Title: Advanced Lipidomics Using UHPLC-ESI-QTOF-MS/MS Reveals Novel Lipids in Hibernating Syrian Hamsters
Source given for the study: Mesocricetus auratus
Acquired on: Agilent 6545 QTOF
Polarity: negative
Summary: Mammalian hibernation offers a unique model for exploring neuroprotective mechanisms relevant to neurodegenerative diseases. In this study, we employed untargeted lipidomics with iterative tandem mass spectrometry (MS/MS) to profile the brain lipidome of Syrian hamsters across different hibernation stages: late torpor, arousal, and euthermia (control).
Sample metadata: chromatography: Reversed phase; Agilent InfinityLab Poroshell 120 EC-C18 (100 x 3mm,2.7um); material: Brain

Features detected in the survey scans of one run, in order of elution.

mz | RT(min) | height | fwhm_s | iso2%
534.328 | 3.48 | 4.1e3 | 3 | -
517.335 | 3.48 | 6.3e3 | 3 | 7
475.342 | 3.51 | 5.1e3 | 3 | -
423.271 | 3.53 | 4.0e3 | 5 | -
389.292 | 3.54 | 1.3e6 | 4 | 3
59.014 | 3.54 | 3.8e5 | 4 | -
269.248 | 3.54 | 1.1e5 | 4 | 2
480.310 | 3.54 | 4.8e4 | 3 | 4
349.275 | 3.54 | 2.8e4 | 4 | 3
365.246 | 3.54 | 1.3e4 | 4 | 37
375.272 | 3.54 | 7.4e3 | 4 | 58
599.525 | 3.54 | 6.5e3 | 3 | 9
277.184 | 3.54 | 5.5e3 | 6 | -
291.199 | 3.54 | 5.1e3 | 6 | -
395.279 | 3.54 | 4.0e3 | 4 | -
562.312 | 3.55 | 5.6e3 | 3 | 7
397.274 | 3.55 | 4.8e3 | 4 | -
305.215 | 3.55 | 4.4e3 | 5 | -
415.306 | 3.57 | 7.5e3 | 4 | -
307.264 | 3.60 | 2.8e4 | 4 | 3
373.307 | 3.61 | 3.9e3 | 3 | -
491.337 | 3.65 | 7.1e3 | 4 | -
506.325 | 3.66 | 5.7e3 | 4 | -
415.307 | 3.69 | 3.4e4 | 4 | -
295.264 | 3.69 | 2.5e4 | 5 | -
242.176 | 3.73 | 9.5e3 | 3 | -
493.353 | 3.74 | 4.6e3 | 4 | -
491.337 | 3.80 | 4.0e3 | 7 | -
403.306 | 3.82 | 1.3e4 | 4 | -
475.342 | 3.84 | 7.3e3 | 4 | -
464.314 | 3.89 | 5.7e3 | 4 | -
940.000 | 3.91 | 1.0e4 | 44 | -
242.176 | 3.92 | 1.2e4 | 3 | -
157.123 | 3.92 | 4.9e3 | 3 | -
59.014 | 3.94 | 1.3e4 | 4 | -
403.307 | 3.94 | 4.6e4 | 3 | 3
627.556 | 3.96 | 6.2e3 | 3 | 10
381.247 | 3.97 | 5.5e3 | 6 | 49
283.267 | 3.97 | 2.8e6 | 5 | 3
365.267 | 3.97 | 3.0e4 | 5 | 3
567.535 | 3.97 | 1.2e4 | 4 | 9
589.517 | 3.97 | 4.9e3 | 3 | -
691.554 | 3.97 | 4.0e3 | 6 | 22
447.270 | 3.98 | 8.1e3 | 5 | 6
529.273 | 3.98 | 4.4e3 | 5 | -
493.353 | 4.00 | 9.7e3 | 5 | -
433.332 | 4.00 | 7.0e3 | 4 | -
495.368 | 4.00 | 6.1e3 | 5 | 9
587.379 | 4.00 | 4.3e3 | 4 | -
717.603 | 4.00 | 4.3e3 | 4 | -
611.574 | 4.01 | 3.9e3 | 3 | -
387.323 | 4.03 | 9.2e3 | 4 | -
386.327 | 4.03 | 6.2e3 | 5 | -
413.306 | 4.07 | 7.8e3 | 4 | -
309.281 | 4.10 | 7.2e5 | 3 | 2
391.283 | 4.10 | 4.7e3 | 4 | -
399.311 | 4.16 | 1.7e4 | 3 | 4
417.323 | 4.19 | 1.1e6 | 3 | 3
59.014 | 4.19 | 1.1e5 | 3 | -
393.278 | 4.19 | 2.4e4 | 4 | 31
377.307 | 4.19 | 1.6e4 | 3 | 4
641.572 | 4.19 | 9.9e3 | 4 | 10
613.541 | 4.19 | 5.3e3 | 4 | -
297.279 | 4.25 | 4.4e3 | 4 | -
83.025 | 4.25 | 4.2e3 | 45 | -
475.343 | 4.26 | 4.2e4 | 3 | -
493.353 | 4.27 | 1.5e4 | 5 | -
98.972 | 4.27 | 1.8e4 | 45 | -
443.337 | 4.28 | 7.0e3 | 2 | 6
377.307 | 4.30 | 2.4e4 | 6 | 4
441.264 | 4.31 | 7.5e3 | 5 | 20
417.325 | 4.32 | 2.7e6 | 5 | 6
59.014 | 4.32 | 7.1e5 | 4 | -
393.278 | 4.32 | 6.8e4 | 4 | 33
403.304 | 4.32 | 1.7e4 | 4 | 38
122.969 | 4.32 | 1.5e4 | 6 | -
425.306 | 4.32 | 1.0e4 | 4 | 5
723.596 | 4.32 | 9.9e3 | 3 | 12
335.295 | 4.32 | 8.7e3 | 5 | 4
423.310 | 4.32 | 7.0e3 | 4 | -
451.302 | 4.32 | 4.5e3 | 6 | -
277.184 | 4.32 | 1.1e4 | 11 | -
325.184 | 4.32 | 1.0e4 | 6 | 7
311.168 | 4.32 | 9.0e3 | 10 | 7
291.199 | 4.32 | 9.0e3 | 11 | -
339.199 | 4.32 | 7.8e3 | 7 | 7
641.572 | 4.32 | 7.3e3 | 7 | -
613.541 | 4.32 | 5.6e3 | 6 | -
141.017 | 4.33 | 8.5e3 | 56 | -
305.215 | 4.35 | 7.9e3 | 10 | 6
431.317 | 4.35 | 7.7e3 | 4 | -
477.358 | 4.37 | 5.3e3 | 5 | -
297.279 | 4.39 | 3.0e4 | 3 | 2
401.338 | 4.39 | 5.1e3 | 3 | -
495.368 | 4.40 | 5.8e3 | 3 | 8
443.337 | 4.41 | 2.2e4 | 4 | -
467.303 | 4.43 | 1.5e4 | 59 | -
465.307 | 4.44 | 8.0e3 | 89 | -
511.340 | 4.44 | 1.6e4 | 4 | 10
510.342 | 4.44 | 7.1e3 | 4 | -
459.326 | 4.44 | 6.9e3 | 28 | -
100.933 | 4.45 | 1.2e4 | 184 | -
409.277 | 4.47 | 4.5e3 | 73 | -
323.295 | 4.47 | 8.4e3 | 4 | -
310.275 | 4.50 | 6.3e3 | 3 | -
477.358 | 4.58 | 8.6e3 | 5 | -
703.490 | 4.61 | 3.9e3 | 4 | -
431.337 | 4.68 | 1.6e4 | 3 | 5
78.966 | 4.76 | 5.2e3 | 171 | -
703.490 | 4.79 | 5.1e3 | 4 | 23
311.296 | 4.79 | 9.1e4 | 3 | 2
401.327 | 4.79 | 8.6e3 | 3 | 6
337.311 | 4.87 | 1.2e5 | 4 | 3
445.353 | 4.93 | 2.4e4 | 3 | 5
834.586 | 4.93 | 1.0e4 | 4 | 12
920.612 | 5.00 | 4.6e3 | 6 | -
657.505 | 5.02 | 4.7e3 | 6 | -
638.536 | 5.03 | 6.6e3 | 8 | 14
1074.018 | 5.03 | 6.5e3 | 4 | -
1063.026 | 5.04 | 8.8e3 | 4 | -
654.530 | 5.04 | 5.7e3 | 6 | -
363.326 | 5.05 | 7.2e3 | 5 | -
405.338 | 5.08 | 4.2e3 | 4 | -
445.354 | 5.09 | 2.2e5 | 4 | 4
421.308 | 5.09 | 5.8e3 | 4 | 34
59.014 | 5.09 | 2.4e4 | 4 | -
471.369 | 5.15 | 8.6e3 | 4 | -
636.520 | 5.15 | 4.2e3 | 4 | -
850.581 | 5.17 | 1.3e4 | 4 | 13
834.586 | 5.18 | 1.2e4 | 6 | -
98.972 | 5.19 | 2.0e4 | 172 | -
112.986 | 5.22 | 4.2e3 | 130 | -
325.311 | 5.26 | 1.1e4 | 4 | -
351.326 | 5.32 | 2.0e4 | 4 | -
468.282 | 5.42 | 4.1e3 | 79 | -
928.470 | 5.43 | 4.1e3 | 5 | -
958.480 | 5.51 | 4.0e3 | 5 | -
61.989 | 5.52 | 4.6e3 | 106 | -
917.479 | 5.52 | 1.1e4 | 9 | -
778.514 | 5.56 | 6.5e3 | 4 | 15
804.529 | 5.76 | 6.7e3 | 4 | 19
339.326 | 5.80 | 2.9e4 | 4 | 3
365.342 | 5.85 | 2.5e4 | 4 | 5
119.036 | 5.99 | 5.1e3 | 170 | -
857.518 | 6.02 | 9.0e3 | 4 | 18
473.384 | 6.13 | 1.7e4 | 5 | 6
1545.870 | 6.18 | 6.1e3 | 5 | 17
1544.867 | 6.20 | 7.8e3 | 5 | -
940.000 | 6.23 | 1.1e4 | 169 | -
822.541 | 6.36 | 4.2e4 | 5 | 16
353.342 | 6.45 | 7.6e3 | 6 | 6
733.481 | 6.48 | 1.1e4 | 5 | 11
659.465 | 6.58 | 1.6e4 | 6 | -
806.547 | 6.61 | 1.3e5 | 5 | 13
709.481 | 6.70 | 1.3e4 | 5 | 13
685.480 | 6.90 | 6.3e3 | 6 | -
836.538 | 6.93 | 4.4e3 | 8 | -
835.533 | 6.95 | 9.3e3 | 8 | -
83.025 | 6.98 | 5.3e3 | 169 | -
808.561 | 7.07 | 1.7e4 | 6 | 16
568.494 | 7.11 | 6.7e3 | 7 | -
761.581 | 7.17 | 1.2e4 | 9 | -
367.357 | 7.18 | 1.8e4 | 6 | 5
762.584 | 7.22 | 5.8e3 | 9 | -
479.323 | 7.23 | 1.8e4 | 11 | -
885.551 | 7.25 | 1.3e5 | 5 | 12
596.472 | 7.25 | 1.0e4 | 5 | -
291.199 | 7.25 | 6.6e3 | 8 | -
480.325 | 7.25 | 6.1e3 | 10 | -
152.992 | 7.26 | 8.9e3 | 6 | -
747.519 | 7.26 | 7.0e4 | 5 | 9
118.924 | 7.26 | 1.6e4 | 8 | -
311.168 | 7.26 | 7.4e3 | 9 | -
305.215 | 7.26 | 5.7e3 | 9 | -
277.184 | 7.27 | 8.6e3 | 8 | 8
820.560 | 7.27 | 5.6e3 | 5 | -
453.352 | 7.27 | 5.1e3 | 4 | 7
151.995 | 7.27 | 4.8e3 | 6 | -
465.307 | 7.28 | 6.2e3 | 12 | -
764.544 | 7.28 | 5.3e3 | 6 | 16
597.475 | 7.28 | 4.1e3 | 6 | -
122.969 | 7.28 | 3.1e4 | 8 | -
325.184 | 7.28 | 8.3e3 | 8 | -
85.008 | 7.28 | 5.8e3 | 6 | -
339.199 | 7.29 | 5.5e3 | 8 | -
835.532 | 7.29 | 2.4e4 | 8 | -
938.513 | 7.30 | 6.4e3 | 8 | 19
834.529 | 7.32 | 4.4e4 | 9 | -
856.510 | 7.32 | 1.1e4 | 11 | -
579.393 | 7.32 | 4.3e3 | 12 | -
857.513 | 7.33 | 5.2e3 | 11 | -
760.513 | 7.35 | 1.2e4 | 14 | -
597.484 | 7.40 | 4.4e3 | 7 | -
594.510 | 7.41 | 3.6e4 | 6 | 9
787.596 | 7.51 | 4.1e3 | 7 | -
872.563 | 7.51 | 5.1e3 | 8 | -
790.560 | 7.53 | 2.3e4 | 8 | 11
784.549 | 7.60 | 4.9e3 | 8 | -
786.529 | 7.61 | 7.2e3 | 16 | 15
844.510 | 7.62 | 4.0e3 | 6 | -
